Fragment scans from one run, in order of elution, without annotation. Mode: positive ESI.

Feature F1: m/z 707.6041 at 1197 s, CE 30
707.600 | 100; 69.045 | 25; 377.117 | 9; 700.440 | 9; 83.086 | 9; 285.155 | 9; 167.055 | 9; 574.382 | 8; 169.045 | 8; 237.910 | 8

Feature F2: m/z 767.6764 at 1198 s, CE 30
83.061 | 100; 386.341 | 6; 384.326 | 3; 111.092 | 3; 250.030 | 3; 71.086 | 3; 386.949 | 3; 309.797 | 3; 71.949 | 3; 58.979 | 3

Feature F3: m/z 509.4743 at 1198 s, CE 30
509.473 | 100; 75.027 | 90; 95.086 | 78; 93.037 | 72; 81.070 | 49; 109.101 | 48; 117.037 | 42; 83.086 | 41; 71.086 | 37; 67.055 | 36

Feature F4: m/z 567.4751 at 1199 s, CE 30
567.480 | 100; 69.045 | 33; 81.070 | 14; 505.032 | 14; 75.027 | 14; 95.086 | 12; 67.959 | 10; 57.021 | 9

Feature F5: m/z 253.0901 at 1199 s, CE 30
253.090 | 100; 212.027 | 27; 212.014 | 21; 81.070 | 8; 121.966 | 8; 212.005 | 8; 185.903 | 7; 53.050 | 6; 59.016 | 6; 119.159 | 6

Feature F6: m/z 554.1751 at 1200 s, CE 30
210.221 | 100; 355.069 | 15; 210.233 | 13; 223.063 | 12; 299.060 | 11; 91.058 | 10; 426.665 | 10; 184.069 | 8; 83.086 | 7; 118.914 | 7

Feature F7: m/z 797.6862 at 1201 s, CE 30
97.076 | 100; 113.108 | 3; 95.086 | 3; 97.101 | 2; 698.983 | 2

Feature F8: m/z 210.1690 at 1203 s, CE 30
168.077 | 100; 193.133 | 44; 197.244 | 21; 92.901 | 18; 97.130 | 18; 108.967 | 17

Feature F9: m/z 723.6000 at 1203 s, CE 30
723.599 | 100; 495.266 | 3; 700.381 | 2; 57.071 | 2; 190.049 | 2; 85.101 | 2; 69.045 | 2; 92.092 | 2; 414.180 | 2; 238.960 | 1

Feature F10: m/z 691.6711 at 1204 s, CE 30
81.070 | 100; 71.086 | 91; 95.086 | 86; 57.070 | 82; 367.336 | 74; 75.026 | 73; 83.086 | 72; 97.101 | 71; 69.045 | 68; 62.019 | 57

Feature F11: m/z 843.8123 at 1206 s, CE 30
81.070 | 100; 95.086 | 95; 71.086 | 82; 85.102 | 67; 700.593 | 67; 75.027 | 56; 97.101 | 53; 67.055 | 50; 109.102 | 46; 161.972 | 42

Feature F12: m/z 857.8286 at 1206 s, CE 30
95.086 | 100; 97.101 | 88; 69.070 | 81; 71.086 | 80; 93.037 | 80; 81.070 | 77; 75.027 | 72; 85.102 | 72; 69.045 | 62; 83.086 | 53

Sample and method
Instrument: Thermo Q Exactive HF-X Orbitrap
Study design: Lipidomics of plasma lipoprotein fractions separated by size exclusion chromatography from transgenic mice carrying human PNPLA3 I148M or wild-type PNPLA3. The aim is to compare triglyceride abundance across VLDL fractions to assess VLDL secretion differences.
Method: reversed phase C30, polarity switching
Run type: pooled QC
Run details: material: Blood (plasma); sample source: Plasma VLDL Fraction; chromatography: Reversed phase; Thermo Accucore C30 (150 x 2.1 mm, 2.6 µm)
Title: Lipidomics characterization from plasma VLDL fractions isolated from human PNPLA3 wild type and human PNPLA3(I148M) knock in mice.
